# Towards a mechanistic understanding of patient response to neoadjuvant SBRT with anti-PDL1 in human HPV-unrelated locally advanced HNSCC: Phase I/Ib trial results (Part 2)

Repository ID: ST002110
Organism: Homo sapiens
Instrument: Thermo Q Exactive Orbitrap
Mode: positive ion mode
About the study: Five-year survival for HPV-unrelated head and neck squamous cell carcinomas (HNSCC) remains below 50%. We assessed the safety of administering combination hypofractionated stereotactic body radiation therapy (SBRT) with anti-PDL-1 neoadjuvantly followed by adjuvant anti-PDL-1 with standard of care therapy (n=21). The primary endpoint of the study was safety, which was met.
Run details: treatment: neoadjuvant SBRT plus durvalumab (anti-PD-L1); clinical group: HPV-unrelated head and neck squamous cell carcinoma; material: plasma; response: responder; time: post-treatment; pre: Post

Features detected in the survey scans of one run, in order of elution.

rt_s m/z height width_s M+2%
293 146.081 4.4e4 13 -
293 195.138 2.9e4 6 -
293 307.083 2.8e4 3 -
293 115.039 2.6e4 3 -
294 187.008 3.4e4 7 -
294 304.921 2.8e4 4 -
294 116.524 3.1e4 5 -
294 138.055 2.9e4 5 -
294 101.096 3.1e4 1 -
295 99.014 1.2e5 4 -
295 98.955 2.9e4 6 -
295 91.050 2.7e4 4 -
295 314.854 2.9e4 4 -
295 127.087 2.7e4 3 -
295 118.943 2.6e4 4 -
296 97.040 3.0e4 5 -
296 232.154 2.7e4 2 -
296 132.066 2.6e4 3 -
296 128.971 2.5e4 2 -
296 112.076 3.4e4 8 -
296 223.096 3.1e4 2 -
296 125.530 3.7e4 12 -
297 99.014 1.1e5 3 -
297 227.200 3.1e4 20 -
297 153.938 4.6e4 3 -
297 304.921 2.9e4 3 -
297 181.122 2.8e4 4 -
298 129.091 2.7e4 3 -
298 243.986 2.6e4 2 -
298 127.112 2.5e4 3 -
298 213.185 2.4e4 2 -
298 129.979 2.9e4 4 -
299 169.998 2.9e4 3 -
